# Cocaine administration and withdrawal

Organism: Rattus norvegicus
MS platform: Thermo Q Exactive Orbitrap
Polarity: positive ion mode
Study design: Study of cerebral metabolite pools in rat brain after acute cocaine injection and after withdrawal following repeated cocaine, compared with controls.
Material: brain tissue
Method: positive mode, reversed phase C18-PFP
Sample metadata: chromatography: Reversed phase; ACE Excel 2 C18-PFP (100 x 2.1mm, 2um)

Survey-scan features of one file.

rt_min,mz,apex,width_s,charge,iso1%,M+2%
3.99,546.9,6.8e4,3,-,-,-
3.99,298.3,4.7e4,3,-,-,-
3.99,428.4,3.2e4,3,1,46,-
3.99,875.6,2.7e4,6,-,-,-
4.00,785.9,1.0e5,3,-,-,-
4.00,790.1,8.2e4,3,1,40,21
4.00,783.2,5.0e4,2,-,-,-
4.00,781.2,5.0e4,3,1,63,-
4.00,960.1,4.5e4,3,-,-,-
4.00,803.2,4.2e4,3,-,-,-
4.00,787.7,3.2e4,2,-,-,-
4.00,340.3,3.0e4,3,-,-,-
4.00,334.3,2.8e4,3,-,-,-
4.00,807.6,2.8e4,3,1,77,-
4.01,936.7,8.4e4,3,-,-,-
4.01,959.6,4.5e4,5,-,-,-
4.01,776.8,4.0e4,2,1,57,-
4.01,904.6,3.6e4,3,1,72,-
4.01,790.4,3.0e4,5,-,-,-
4.01,772.9,2.7e4,2,-,-,-
4.02,578.1,1.1e5,2,-,-,-
4.02,570.2,4.3e4,2,-,-,-
4.02,560.5,3.8e4,3,1,29,-
4.02,917.0,3.6e4,3,-,-,-
4.02,980.9,3.5e4,2,-,-,-
4.02,966.7,3.4e4,1,-,-,-
4.02,89.3,3.4e4,37,-,-,-
4.02,92.5,3.3e4,8,-,-,-
4.02,913.8,3.0e4,6,1,80,-
4.02,971.8,2.9e4,5,-,-,-
4.02,951.8,9.4e4,2,-,-,-
4.02,957.9,5.8e4,4,1,57,-
4.02,569.0,5.7e4,2,-,-,-
4.02,973.0,5.2e4,3,1,59,-
4.02,764.4,4.5e4,2,1,29,-
4.02,982.9,4.4e4,2,-,-,-
4.02,580.2,4.0e4,5,-,-,-
4.02,780.5,3.1e4,2,-,-,-
4.02,391.0,3.1e4,3,-,-,-
4.03,995.2,3.7e4,2,1,80,-
4.03,969.1,3.3e4,3,1,88,-
4.04,119.1,6.5e4,85,-,-,-
4.04,176.1,3.0e4,59,-,-,-
4.04,268.1,2.8e4,2,-,-,-
4.04,592.6,2.9e4,4,-,-,-
4.05,599.4,1.1e5,2,-,-,-
4.05,907.4,6.1e4,3,-,-,-
4.05,590.8,4.4e4,3,1,60,-
4.05,406.4,4.2e4,4,-,-,-
4.05,582.4,3.4e4,3,-,-,-
4.06,161.1,8.6e4,12,-,-,-
4.06,948.7,3.9e4,3,-,-,-
4.06,601.9,2.6e4,3,-,-,-
4.07,129.2,8.4e4,3,-,-,-
4.07,300.3,4.3e4,3,-,-,-
4.07,94.4,3.3e4,9,-,-,-
4.07,301.3,4.2e4,2,-,-,-
4.07,170.2,4.1e4,43,-,-,-
4.08,211.3,1.2e5,3,-,-,-
4.08,422.0,4.2e4,3,-,-,-
4.08,623.9,4.0e4,2,-,-,-
4.08,254.1,3.1e4,3,-,-,-
4.08,862.8,3.0e4,4,-,-,-
4.08,403.3,2.9e4,3,-,-,-
4.08,302.1,2.9e4,3,-,-,-
4.08,845.4,2.7e4,7,-,-,-
4.09,621.4,1.0e5,2,-,-,-
4.09,420.4,9.1e4,2,-,-,-
4.09,841.4,6.5e4,3,-,-,-
4.09,612.9,6.0e4,2,1,50,24
4.09,331.3,4.1e4,7,-,-,-
4.09,604.4,3.7e4,2,1,33,-
4.09,194.2,8.0e4,4,-,-,-
4.09,848.7,7.2e4,4,-,-,-
4.09,95.0,4.5e4,4,-,-,-
4.09,829.7,4.3e4,2,-,-,-
4.09,326.0,3.7e4,6,-,-,-
4.09,929.0,3.3e4,4,-,-,-
4.10,812.9,7.9e4,3,-,-,-
4.10,975.1,7.2e4,7,1,49,-
4.10,915.4,6.9e4,2,1,81,-
4.10,858.4,6.4e4,2,-,-,-
4.10,914.1,5.6e4,5,-,-,-
4.10,930.0,5.0e4,4,-,-,-
4.10,278.0,3.7e4,2,-,-,-
4.10,855.5,3.7e4,3,-,-,-
4.10,989.9,3.5e4,7,1,44,-
4.10,750.8,3.4e4,2,-,-,-
4.10,922.7,3.4e4,6,-,-,-
4.10,861.9,3.2e4,3,-,-,-
4.10,745.3,3.1e4,3,-,-,-
4.10,860.9,2.8e4,3,-,-,-
4.11,913.7,8.1e4,3,1,55,-
4.11,956.3,7.2e4,3,-,-,-
4.11,935.1,5.2e4,2,1,45,-
4.11,930.7,5.0e4,3,-,-,-
4.11,981.5,4.9e4,3,-,-,-
4.11,955.6,4.9e4,5,-,-,-
4.11,927.2,4.8e4,4,-,-,-
4.11,895.2,4.8e4,4,1,48,-
4.11,881.4,4.5e4,4,-,-,-
4.11,228.1,4.5e4,5,-,-,-
4.11,937.6,3.8e4,3,-,-,-
4.11,423.7,3.6e4,3,-,-,-
4.11,832.4,3.2e4,2,-,-,-
4.11,429.5,2.9e4,3,-,-,-
4.11,923.3,2.9e4,4,-,-,-
4.11,851.2,2.7e4,5,-,-,-
4.12,435.0,1.2e5,2,-,-,-
4.12,873.8,1.1e5,2,-,-,-
4.12,975.6,6.9e4,9,-,-,-
4.12,894.3,4.8e4,3,-,-,-
4.12,880.7,4.2e4,2,-,-,-
4.12,889.1,4.1e4,3,-,-,-
4.12,989.2,3.8e4,3,1,69,-
4.12,645.9,3.6e4,4,-,-,-
4.12,893.2,3.4e4,2,-,-,-
4.12,926.2,3.3e4,4,-,-,-
4.12,417.6,3.3e4,3,-,-,-
4.12,980.6,3.2e4,5,-,-,-
4.12,774.0,2.9e4,4,-,-,-
4.12,907.8,6.5e4,3,-,-,-
4.12,426.3,4.4e4,3,1,41,16
4.12,730.5,4.2e4,4,-,-,-
4.12,893.9,3.4e4,4,-,-,-
4.12,888.3,3.4e4,5,-,-,-
4.12,899.3,3.3e4,2,1,82,-
4.12,988.7,3.0e4,5,-,-,-
4.12,835.2,2.9e4,7,-,-,-
4.12,878.4,2.7e4,5,-,-,-
4.14,346.2,4.4e4,3,-,-,-
4.14,729.9,3.5e4,4,-,-,-
4.14,451.4,5.6e4,1,1,22,-
4.14,315.1,4.3e4,2,-,-,-
4.14,656.9,3.5e4,3,-,-,-
4.14,444.2,3.4e4,2,-,-,-
4.14,432.7,3.3e4,3,-,-,-
4.14,347.3,2.8e4,4,-,-,-
4.14,299.3,2.8e4,4,-,-,-
4.14,316.1,2.8e4,3,-,-,-
4.15,942.5,5.3e4,2,1,52,-
4.15,298.2,3.2e4,3,-,-,-
4.16,458.5,3.3e4,4,-,-,-
4.16,314.2,2.8e4,14,-,-,-
4.16,908.2,2.8e4,2,-,-,-
4.17,995.7,8.3e4,4,1,37,-
4.17,826.5,7.2e4,2,-,-,-
4.17,224.1,5.8e4,3,-,-,-
4.17,941.1,5.7e4,4,-,-,-
4.17,789.6,4.3e4,5,-,-,-
4.17,877.3,4.0e4,5,-,-,-
4.17,466.2,3.8e4,2,-,-,-
4.17,889.9,2.8e4,4,-,-,-
4.18,464.5,1.1e5,2,-,-,-
4.18,687.5,1.1e5,2,-,-,-
4.18,814.1,8.9e4,2,-,-,-
4.18,823.6,8.3e4,4,-,-,-
4.18,827.5,6.4e4,2,1,52,-
4.18,927.9,5.1e4,3,-,-,-
4.18,995.4,4.9e4,4,-,-,-
4.18,447.3,4.5e4,3,1,38,-
4.18,944.1,4.2e4,1,-,-,-
4.18,817.0,3.6e4,2,-,-,-
4.18,818.8,3.0e4,4,-,-,-
4.18,866.6,2.9e4,5,-,-,-
4.18,948.9,2.7e4,5,-,-,-
4.18,913.9,9.9e4,2,-,-,-
4.18,864.6,9.1e4,3,-,-,-
4.18,784.5,5.4e4,2,1,38,-
4.18,876.7,4.6e4,3,-,-,-
4.18,927.3,4.4e4,3,-,-,-
4.18,820.5,3.6e4,2,-,-,-
4.18,970.1,3.4e4,5,-,-,-
4.18,852.5,3.2e4,3,-,-,-
4.18,834.7,3.2e4,3,1,61,-
4.18,967.6,2.7e4,3,-,-,-
4.18,796.7,2.6e4,6,1,48,-
4.19,789.9,6.1e4,2,-,-,-
4.19,885.2,5.5e4,3,1,77,-
4.19,294.3,4.4e4,3,-,-,-
4.19,886.5,4.4e4,3,1,68,-
4.19,952.9,4.2e4,4,-,-,-
4.19,480.6,4.0e4,3,-,-,-
4.19,878.1,3.4e4,4,-,-,-
4.19,879.0,3.3e4,3,-,-,-
4.19,784.3,3.0e4,5,1,70,-
4.19,300.3,2.9e4,7,-,-,-
4.19,862.1,2.9e4,4,1,57,-
4.19,910.8,2.6e4,2,-,-,-
4.20,709.6,9.0e4,2,-,-,-
4.20,286.2,8.6e4,3,-,-,-
4.20,940.3,7.6e4,4,1,61,-
4.20,954.3,7.5e4,3,-,-,-
4.20,882.5,6.5e4,4,1,81,-
4.20,949.9,5.9e4,3,1,82,-
4.20,945.2,5.9e4,2,-,-,-
4.20,473.4,5.4e4,2,-,-,-
4.20,860.2,4.4e4,2,-,-,-
4.20,952.4,4.4e4,3,-,-,-
4.20,847.5,3.8e4,4,-,-,-
4.20,287.2,3.6e4,3,-,-,-
4.20,976.1,3.2e4,6,-,-,-
4.20,467.4,3.1e4,3,-,-,-
4.20,725.0,2.8e4,3,-,-,-
4.20,937.8,1.2e5,3,1,48,-
4.20,845.8,6.3e4,1,-,-,-
4.20,710.3,5.5e4,2,-,-,-
4.20,947.5,4.7e4,5,-,-,-
4.20,701.0,3.5e4,2,1,56,-
4.20,857.8,3.4e4,4,-,-,-
4.20,268.8,3.3e4,16,-,-,-
4.20,474.6,3.1e4,3,-,-,-
4.21,330.1,3.2e4,6,-,-,-
4.21,89.3,3.1e4,14,-,-,-
4.22,731.7,7.6e4,3,1,25,-
4.22,488.1,6.0e4,3,1,44,28
4.22,391.0,3.6e4,2,-,-,-
4.22,881.4,2.8e4,2,-,-,-
4.22,390.1,2.7e4,4,-,-,-
4.23,495.5,6.8e4,2,-,-,-
4.23,482.4,4.5e4,3,1,50,-
4.23,731.4,4.0e4,4,1,49,-
4.23,913.5,4.5e4,4,-,-,-
4.23,917.6,3.9e4,5,1,82,-
4.23,891.2,3.2e4,4,-,-,-
4.23,853.3,2.9e4,4,-,-,-
4.24,94.8,5.3e4,4,-,-,-
4.24,510.3,4.8e4,3,-,-,-
4.24,767.2,3.7e4,1,-,-,-
4.24,925.7,2.9e4,3,-,-,-
4.24,764.2,2.9e4,2,-,-,-
4.25,753.5,7.9e4,2,-,-,-
4.25,497.1,7.0e4,2,1,22,-
4.25,927.9,6.9e4,2,-,-,-
4.25,502.7,6.9e4,2,-,-,-
4.25,504.4,2.9e4,2,-,-,-
4.25,891.9,2.8e4,3,-,-,-
4.25,491.9,6.4e4,2,-,-,-
4.25,503.7,4.7e4,2,-,-,-
4.25,845.1,4.2e4,1,-,-,-
4.25,983.1,2.6e4,4,-,-,-
4.26,987.3,8.6e4,4,1,96,-
4.26,984.1,7.9e4,2,-,-,-
4.26,523.0,6.7e4,3,-,-,-
4.26,974.0,6.2e4,4,1,56,-
4.26,986.4,4.5e4,4,-,-,-
4.26,993.5,4.4e4,2,-,-,-
4.27,517.5,8.7e4,2,1,44,10
4.27,511.7,6.8e4,2,1,21,-
4.27,980.7,6.3e4,4,-,-,-
4.27,506.1,5.2e4,2,-,-,-
4.27,976.5,5.2e4,3,-,-,-
4.27,775.4,5.1e4,2,-,-,-
4.27,524.7,4.1e4,2,-,-,-
4.27,525.2,3.3e4,3,-,-,-
4.27,994.9,3.3e4,3,1,77,-
4.28,307.2,6.9e4,2,-,-,-
4.28,323.9,4.7e4,3,-,-,-
4.29,981.1,4.9e4,7,-,-,-
4.29,797.4,3.5e4,3,-,-,-
4.29,532.1,7.7e4,3,1,35,-
4.29,520.8,6.5e4,3,1,22,-
4.29,526.4,5.9e4,3,-,-,-
4.29,533.7,3.0e4,3,-,-,-
4.31,535.5,5.5e4,3,-,-,-
4.31,901.8,4.7e4,3,-,-,-
4.31,959.4,4.4e4,3,-,-,-
4.31,86.5,3.4e4,18,-,-,-
4.31,554.2,7.3e4,2,-,-,-
4.31,546.7,6.9e4,2,-,-,-
4.31,541.2,6.9e4,2,-,-,-
4.31,953.8,6.8e4,2,1,92,-
4.31,547.1,4.7e4,3,-,-,-
4.31,957.6,4.1e4,2,1,70,-
4.31,968.2,3.8e4,4,1,79,-
4.31,963.6,3.7e4,3,-,-,-
4.31,967.5,3.2e4,3,-,-,-
4.31,819.6,3.1e4,3,-,-,-
4.32,954.1,6.5e4,4,-,-,-
4.32,556.1,5.4e4,3,-,-,-
4.32,174.2,4.0e4,59,-,-,-
4.32,944.3,3.6e4,3,1,72,-
4.32,938.5,3.4e4,3,-,-,-
4.32,970.6,2.8e4,1,-,-,-
4.33,550.0,6.6e4,3,-,-,-
4.33,841.5,4.6e4,2,1,46,-
4.33,555.4,4.6e4,3,-,-,-
4.33,862.0,4.2e4,3,1,85,-
4.33,562.8,3.9e4,3,-,-,-
4.33,536.0,2.6e4,4,-,-,-
4.34,561.5,6.1e4,2,1,56,-
4.34,568.8,5.8e4,3,-,-,-
4.34,206.9,5.3e4,44,-,-,-
4.34,834.8,3.9e4,4,-,-,-
4.34,329.3,2.9e4,12,-,-,-
4.34,889.0,2.9e4,5,-,-,-
4.34,175.0,5.1e4,60,-,-,-
4.34,104.2,3.8e4,52,-,-,-
4.35,583.6,6.4e4,2,-,-,-
4.35,564.9,5.5e4,4,-,-,-
4.36,576.1,7.4e4,2,1,37,-
4.36,242.0,7.2e4,3,-,-,-
4.36,997.7,7.0e4,2,1,65,-
4.36,983.3,6.1e4,8,-,-,-
4.36,957.1,5.8e4,2,1,45,-
4.36,231.0,5.4e4,4,-,-,-
4.36,570.5,5.2e4,3,1,32,-
4.36,994.1,4.6e4,5,-,-,-
4.36,999.2,4.5e4,4,-,-,-
4.36,452.5,3.9e4,2,-,-,-
4.36,935.2,3.8e4,4,-,-,-
4.36,864.7,3.5e4,3,-,-,-
4.36,964.6,2.9e4,3,-,-,-
4.36,989.5,1.0e5,3,1,49,-
4.36,988.3,9.6e4,4,-,-,-
4.36,987.4,8.7e4,4,-,-,-
4.36,995.4,7.5e4,3,-,-,-
4.36,865.9,5.8e4,2,-,-,-
4.36,917.3,4.9e4,3,-,-,-
4.36,929.0,4.3e4,3,-,-,-
4.36,960.5,3.6e4,6,-,-,-
4.36,860.8,3.2e4,5,-,-,-
4.36,579.3,3.1e4,4,-,-,-
4.36,845.3,3.1e4,4,-,-,-
4.36,869.7,3.0e4,4,-,-,-
4.36,939.5,2.9e4,2,-,-,-
4.36,944.0,2.6e4,4,-,-,-
4.37,921.9,1.0e5,3,1,80,-
4.37,916.9,8.4e4,3,-,-,-
4.37,927.6,6.9e4,4,-,-,-
4.37,929.6,6.9e4,3,-,-,-
4.37,996.8,5.8e4,4,-,-,-
4.37,590.8,5.7e4,2,-,-,-
4.37,926.7,4.3e4,4,-,-,-
4.37,329.9,4.0e4,5,-,-,-
4.37,745.9,3.6e4,3,1,32,-
4.37,924.2,3.6e4,2,-,-,-
4.37,946.7,3.5e4,3,1,95,-
4.37,765.4,3.5e4,2,-,-,-
4.37,937.2,3.4e4,3,-,-,-
4.37,932.0,3.3e4,4,-,-,-
4.37,759.9,3.2e4,2,-,-,-
4.37,123.1,3.2e4,117,-,-,-
4.37,854.6,3.1e4,4,-,-,-
4.37,959.1,3.0e4,2,-,-,-
4.37,886.3,3.0e4,2,-,-,-
4.38,915.3,7.8e4,3,1,56,-
4.38,936.6,3.4e4,4,-,-,-
4.39,964.1,6.6e4,2,-,-,-
4.39,612.8,6.3e4,2,-,-,-
4.39,858.2,6.1e4,4,-,-,-
4.39,991.4,5.2e4,5,-,-,-
4.39,914.1,4.1e4,5,-,-,-
4.39,594.1,4.0e4,2,-,-,-
4.39,606.1,3.8e4,2,-,-,-
4.39,463.0,3.8e4,3,-,-,-
4.39,454.4,3.4e4,5,-,-,-
4.39,605.5,3.0e4,3,-,-,-
4.39,932.6,2.9e4,7,-,-,-
4.40,464.2,3.8e4,3,-,-,-
4.40,599.8,2.9e4,4,-,-,-
4.40,625.7,7.7e4,2,-,-,-
4.40,475.1,4.2e4,2,-,-,-
4.40,461.1,3.1e4,2,1,29,-
4.41,626.2,7.3e4,3,-,-,-
4.41,474.0,7.2e4,2,-,-,-
4.41,989.2,6.6e4,3,1,72,-
4.41,614.3,4.0e4,3,1,44,-
4.41,992.3,3.9e4,4,-,-,-
4.41,621.3,2.7e4,2,-,-,-
4.42,984.2,8.2e4,6,-,-,-
4.42,993.0,5.5e4,2,-,-,-
4.42,991.9,4.6e4,6,-,-,-
4.42,832.6,3.9e4,1,-,-,-
4.42,629.2,3.4e4,4,-,-,-
4.42,620.3,3.4e4,3,-,-,-
4.42,480.6,3.0e4,2,-,-,-
4.42,850.0,2.8e4,4,-,-,-
4.42,623.1,2.8e4,3,-,-,-
4.42,840.1,2.7e4,4,-,-,-
4.42,640.6,1.2e5,2,-,-,-
4.42,971.7,1.0e5,3,-,-,-
4.42,485.0,9.4e4,2,1,46,-
4.42,983.7,8.9e4,4,1,60,-
4.42,998.3,5.2e4,4,-,-,-
4.42,634.9,3.6e4,2,-,-,-
4.42,476.3,3.2e4,3,-,-,-
4.44,655.4,8.5e4,3,-,-,-
4.44,973.0,6.3e4,3,1,35,-
4.44,496.1,6.2e4,3,-,-,-
4.44,290.2,5.2e4,3,-,-,-
4.44,497.3,4.7e4,1,-,-,-
4.44,291.2,3.4e4,2,-,-,-
4.44,491.7,3.1e4,2,-,-,-
4.44,644.0,2.7e4,2,-,-,-
4.45,187.0,1.0e5,58,-,-,-
4.45,204.2,9.0e4,4,-,-,-
4.45,655.1,5.5e4,2,-,-,-
4.45,775.6,5.4e4,3,-,-,-
4.45,938.6,5.2e4,2,-,-,-
